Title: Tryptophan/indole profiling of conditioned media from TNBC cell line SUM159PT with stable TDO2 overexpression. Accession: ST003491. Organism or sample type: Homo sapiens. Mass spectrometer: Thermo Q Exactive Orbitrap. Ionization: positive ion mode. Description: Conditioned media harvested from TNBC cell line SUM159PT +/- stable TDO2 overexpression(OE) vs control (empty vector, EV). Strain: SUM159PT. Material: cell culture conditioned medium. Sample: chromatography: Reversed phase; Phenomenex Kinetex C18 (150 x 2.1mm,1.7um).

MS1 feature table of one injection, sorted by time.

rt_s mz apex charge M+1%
3 124.041 3.4e4 - -
4 90.008 2.2e4 - -
4 199.133 1.7e4 - -
5 100.112 1.1e4 - -
5 183.985 1.3e4 - -
6 154.985 1.9e4 - -
6 171.005 1.4e4 - -
6 227.164 1.2e4 - -
6 155.987 1.6e4 - -
6 90.008 2.8e4 - -
6 169.960 1.5e4 - -
7 200.032 1.2e4 - -
7 106.992 1.8e4 - -
7 289.966 1.7e4 - -
7 354.284 1.3e4 - -
8 159.101 1.2e4 - -
8 80.948 1.1e4 - -
8 140.011 1.7e4 - -
8 193.122 1.2e4 - -
9 154.996 2.0e4 - -
9 111.023 1.9e4 - -
9 118.065 1.8e4 - -
9 113.968 1.8e4 - -
9 89.008 1.7e4 - -
9 149.966 1.5e4 - -
9 181.993 1.3e4 - -
9 130.097 1.6e4 - -
10 192.062 1.9e4 - -
10 223.169 1.6e4 - -
10 164.001 1.5e4 - -
10 187.133 1.5e4 - -
10 354.285 1.4e4 - -
10 249.970 1.4e4 - -
10 127.972 1.3e4 - -
10 94.546 9.6e4 - -
10 98.509 3.2e4 - -
10 124.041 3.2e4 - -
10 137.060 1.6e4 - -
10 102.037 1.5e4 - -
10 139.976 1.3e4 - -
10 120.981 1.1e4 - -
10 90.008 2.5e4 - -
10 124.059 1.3e4 - -
10 118.122 1.2e4 - -
10 100.112 1.2e4 - -
11 110.522 3.3e5 - -
11 112.520 2.1e4 - -
11 89.008 2.0e4 - -
11 226.011 1.5e4 - -
11 95.545 1.5e4 - -
11 81.014 1.4e4 - -
12 143.981 1.2e4 - -
12 104.034 1.2e4 - -
13 139.086 1.0e4 - -
14 112.519 1.8e4 - -
14 125.529 1.4e4 - -
14 104.008 1.3e4 - -
14 141.102 1.2e4 - -
14 125.964 2.4e4 - -
14 142.123 1.4e4 - -
14 127.972 1.3e4 - -
14 250.147 1.3e4 - -
14 137.082 1.2e4 - -
15 104.034 1.4e4 - -
15 113.960 2.2e4 - -
15 139.098 1.9e4 - -
15 126.990 1.6e4 - -
15 149.956 1.5e4 - -
15 163.075 1.4e4 - -
15 143.034 1.4e4 - -
15 110.060 1.4e4 - -
15 131.011 1.3e4 - -
15 141.066 1.3e4 - -
15 354.284 1.2e4 - -
15 114.017 1.1e4 - -
15 227.164 1.1e4 - -
16 98.515 2.7e4 - -
16 113.968 2.0e4 - -
16 112.087 1.9e4 - -
16 159.101 1.8e4 - -
16 132.975 1.4e4 - -
16 193.122 1.4e4 - -
16 93.021 1.3e4 - -
16 215.981 1.3e4 - -
16 121.039 2.2e4 - -
16 201.991 1.6e4 - -
16 226.011 1.5e4 - -
17 122.547 5.4e5 - -
17 132.531 3.1e4 - -
17 117.102 1.6e4 - -
18 156.042 1.2e4 - -
18 121.101 1.2e4 - -
18 271.226 1.1e4 - -
18 179.106 1.1e4 - -
18 111.023 1.3e4 - -
18 171.005 1.4e4 - -
18 144.961 1.3e4 - -
18 149.060 1.2e4 - -
19 250.147 1.2e4 - -
20 94.545 1.0e5 - -
20 99.092 2.0e4 - -
20 102.037 1.9e4 - -
20 90.529 1.8e4 - -
20 113.968 1.7e4 - -
20 137.082 1.6e4 - -
20 169.960 1.5e4 - -
20 128.971 1.5e4 - -
20 149.956 1.3e4 - -
20 139.976 1.2e4 - -
20 154.983 1.9e4 - -
20 116.976 1.6e4 - -
20 192.061 1.5e4 - -
21 90.524 4.9e4 - -
21 126.536 1.8e4 - -
21 113.967 1.7e4 - -
21 102.030 1.6e4 - -
21 148.097 1.5e4 - -
21 89.008 1.4e4 - -
21 164.001 1.2e4 - -
21 118.035 1.2e4 - -
22 124.041 3.3e4 - -
22 154.996 2.0e4 - -
22 133.101 1.6e4 - -
22 80.948 1.4e4 - -
22 170.961 1.4e4 - -
22 98.509 3.0e4 - -
22 156.042 1.7e4 - -
22 208.190 1.7e4 - -
22 128.082 1.6e4 - -
22 156.102 1.5e4 - -
22 149.060 1.3e4 - -
22 125.082 1.2e4 - -
22 100.063 1.2e4 - -
22 199.975 1.1e4 - -
22 141.066 1.1e4 - -
23 139.050 1.0e5 - -
23 112.520 2.2e4 - -
23 97.028 1.7e4 - -
23 100.112 1.7e4 - -
23 93.021 1.6e4 - -
23 193.122 1.4e4 - -
23 163.940 1.3e4 - -
23 81.053 1.3e4 - -
23 91.058 1.2e4 - -
23 172.018 1.1e4 - -
23 171.006 1.1e4 - -
23 90.008 2.1e4 - -
23 86.079 1.8e4 - -
23 360.904 1.4e4 - -
23 172.097 1.1e4 - -
23 143.981 1.1e4 - -
25 112.520 1.8e4 - -
25 212.003 1.7e4 - -
25 150.996 1.4e4 - -
25 120.981 1.3e4 - -
25 126.066 1.2e4 - -
25 118.122 1.2e4 - -
25 164.920 9.8e3 - -
25 127.050 9.6e3 - -
26 88.525 1.9e4 - -
27 197.103 1.5e4 - -
27 151.937 1.3e4 - -
27 159.101 1.2e4 - -
27 110.017 2.1e4 - -
27 154.996 1.7e4 - -
27 91.504 1.6e4 - -
27 144.961 1.3e4 - -
27 250.147 1.3e4 - -
27 227.164 1.2e4 - -
27 164.001 1.1e4 - -
27 578.925 1.7e4 - -
27 139.098 1.4e4 - -
27 89.008 1.3e4 - -
27 185.984 1.1e4 - -
27 101.096 1.1e4 - -
27 93.021 1.1e4 - -
28 95.048 1.2e4 - -
28 144.138 1.1e4 - -
28 80.948 1.5e4 - -
28 136.022 1.4e4 - -
29 81.014 1.6e4 - -
29 104.034 1.5e4 - -
29 107.529 1.4e4 - -
29 142.123 1.3e4 - -
29 168.977 1.2e4 - -
29 224.107 1.1e4 - -
29 81.053 1.3e4 - -
30 102.037 2.1e4 - -
30 164.128 1.4e4 - -
30 121.101 1.1e4 - -
30 205.086 9.9e3 - -
30 83.049 1.3e4 - -
32 150.996 3.0e4 - -
32 207.985 6.4e5 - -
32 198.001 4.8e5 - -
32 202.029 2.2e5 - -
32 174.034 1.7e5 - -
32 179.990 1.7e5 - -
32 225.995 8.3e4 - -
32 187.029 7.8e4 - -
32 159.034 6.0e4 - -
32 179.013 5.9e4 - -
32 127.972 3.9e4 - -
32 154.996 3.8e4 - -
32 204.026 3.3e4 - -
32 74.032 3.0e5 - -
33 114.558 3.9e5 - -
33 116.976 2.9e5 - -
33 172.018 2.5e5 - -
33 97.008 2.1e5 - -
33 149.940 1.5e5 - -
33 177.017 1.1e5 - -
33 156.023 9.5e4 - -
33 117.028 8.9e4 - -
33 162.034 5.3e4 - -
33 106.992 4.2e5 - -
33 222.960 2.7e5 - -
33 161.050 1.9e5 - -
33 111.519 1.7e5 - -
33 186.981 1.5e5 - -
33 109.042 1.4e5 - -
33 250.955 1.1e5 - -
33 107.529 1.1e5 - -
33 185.983 1.1e5 - -
33 195.061 1.1e5 - -
33 84.034 1.0e5 - -
33 93.015 1.0e5 - -
33 219.948 9.0e4 - -
33 159.000 8.8e4 - -
33 184.003 6.6e4 - -
33 126.972 4.0e5 - -
33 70.514 3.1e5 - -
33 81.014 1.9e5 - -
33 104.523 1.9e5 - -
33 213.982 1.6e5 - -
33 72.009 1.5e5 - -
33 99.010 1.5e5 - -
33 200.995 1.1e5 - -
33 115.028 1.1e5 - -
33 92.043 9.4e4 - -
33 180.044 9.2e4 - -
34 150.014 6.4e5 - -
34 139.988 6.3e5 - -
34 120.981 6.2e5 - -
34 88.509 6.2e5 - -
34 192.976 6.2e5 - -
34 90.008 6.2e5 - -
34 138.995 5.9e5 - -
34 223.988 5.5e5 - -
34 101.617 5.4e5 - -
34 103.050 5.3e5 - -
34 77.999 5.3e5 - -
34 139.963 5.2e5 - -
34 149.953 4.9e5 - -
34 312.942 4.8e5 - -
34 122.019 4.6e5 - -
34 105.003 4.5e5 - -
34 224.011 4.2e5 - -
34 68.993 4.2e5 - -
34 171.005 4.1e5 - -
34 99.012 4.0e5 - -
34 109.521 3.9e5 - -
34 114.964 3.9e5 - -
34 185.023 3.8e5 - -
34 87.004 3.5e5 - -
34 125.002 3.5e5 - -
34 259.965 3.4e5 - -
34 275.937 3.3e5 - -
34 196.017 3.3e5 - -
34 91.524 3.2e5 - -
34 194.975 3.1e5 - -
34 111.541 3.1e5 - -
34 181.988 3.1e5 - -
34 194.966 3.0e5 - -
34 112.967 3.0e5 - -
34 174.953 2.9e5 - -
34 72.028 2.8e5 - -
34 273.949 2.7e5 - -
34 71.530 2.7e5 - -
34 167.998 2.7e5 - -
34 89.008 2.4e5 - -
34 233.966 2.4e5 - -
34 72.937 2.3e5 - -
34 101.053 2.3e5 - -
34 162.007 2.3e5 - -
34 216.950 2.3e5 - -
34 134.987 2.1e5 - -
34 147.516 1.9e5 - -
34 96.961 1.9e5 - -
34 75.032 1.9e5 - -
34 153.993 1.8e5 - -
34 146.497 1.8e5 - -
34 90.007 1.8e5 - -
34 153.948 1.7e5 - -
34 104.008 1.5e5 - -
34 129.576 1.5e5 - -
34 257.019 1.5e5 - -
34 88.981 1.5e5 - -
34 165.051 1.5e5 - -
34 80.034 1.4e5 - -
34 95.542 1.4e5 - -
34 86.096 1.4e5 - -
34 190.944 1.3e5 - -
34 167.963 1.3e5 - -
34 245.985 1.3e5 - -
34 180.061 1.2e5 - -
34 177.051 1.2e5 - -
34 107.040 1.2e5 - -
34 168.010 1.1e5 - -
34 114.971 1.1e5 - -
34 65.011 1.1e5 - -
34 96.535 1.1e5 - -
34 169.960 1.1e5 - -
34 213.018 1.0e5 - -
34 101.528 1.0e5 - -
34 139.527 1.0e5 - -
34 109.524 9.9e4 - -
34 90.005 9.8e4 - -
34 158.986 9.2e4 - -
34 249.938 8.9e4 - -
34 117.138 7.9e4 - -
34 121.958 7.7e4 - -
34 131.118 5.6e5 - -
34 257.977 5.1e5 - -
34 115.086 4.0e5 - -
34 309.165 3.7e5 - -
34 287.888 3.5e5 - -
34 255.944 3.3e5 - -
34 79.519 3.3e5 - -
34 208.954 3.0e5 - -
34 248.900 2.2e5 - -
34 230.889 2.2e5 - -
34 86.992 2.0e5 - -
34 328.915 1.9e5 - -
34 241.963 1.7e5 - -
34 289.926 1.5e5 - -
34 213.098 1.4e5 - -
34 214.917 1.3e5 - -
34 293.970 1.0e5 - -
34 234.961 7.7e4 - -
34 266.927 2.4e5 - -
35 193.973 6.0e5 - -
35 152.947 5.1e5 - -
35 334.914 3.0e5 - -
35 188.212 2.0e5 - -
35 112.087 1.6e5 - -
35 297.025 1.1e5 - -
35 440.868 6.4e5 - -
35 372.881 6.0e5 - -
35 680.868 5.2e5 1 27
35 508.856 4.4e5 - -
35 748.855 4.3e5 1 22
35 168.966 3.7e5 - -
35 576.843 3.1e5 - -
35 332.935 2.9e5 - -
35 177.996 2.6e5 - -
35 209.946 2.1e5 - -
35 304.940 2.1e5 - -
35 468.910 1.7e5 - -
35 198.957 1.0e5 - -
35 333.062 9.8e4 - -
35 193.131 9.6e4 - -
35 560.870 6.2e5 - -
35 612.881 5.9e5 1 23
35 155.079 5.5e5 - -
35 628.858 5.2e5 - -
35 696.845 4.3e5 - -
35 259.064 4.0e5 - -
35 816.843 3.8e5 - -
35 764.832 3.6e5 - -
35 832.820 3.1e5 - -
35 644.831 3.0e5 - -
35 516.997 2.7e5 - -
35 531.012 2.7e5 - -
35 712.818 2.5e5 - -
35 884.830 2.2e5 - -
35 780.805 2.1e5 - -
35 699.853 1.8e5 - -
35 652.973 1.7e5 - -
35 665.860 1.7e5 - -
35 584.984 1.6e5 - -
35 900.807 1.6e5 - -
35 673.846 1.6e5 - -
35 623.877 1.6e5 - -
35 110.071 1.5e5 - -
35 848.792 1.4e5 - -
35 725.859 1.3e5 - -
35 801.835 1.2e5 - -
35 861.833 1.1e5 - -
36 313.035 6.3e5 - -
36 270.977 3.1e5 - -
36 245.048 2.9e5 - -
36 395.038 2.9e5 - -
36 381.022 2.2e5 - -
36 449.010 2.1e5 - -
36 630.941 2.0e5 - -
36 532.894 1.9e5 - -
36 691.865 1.8e5 - -
36 759.853 1.7e5 - -
36 539.977 1.6e5 - -
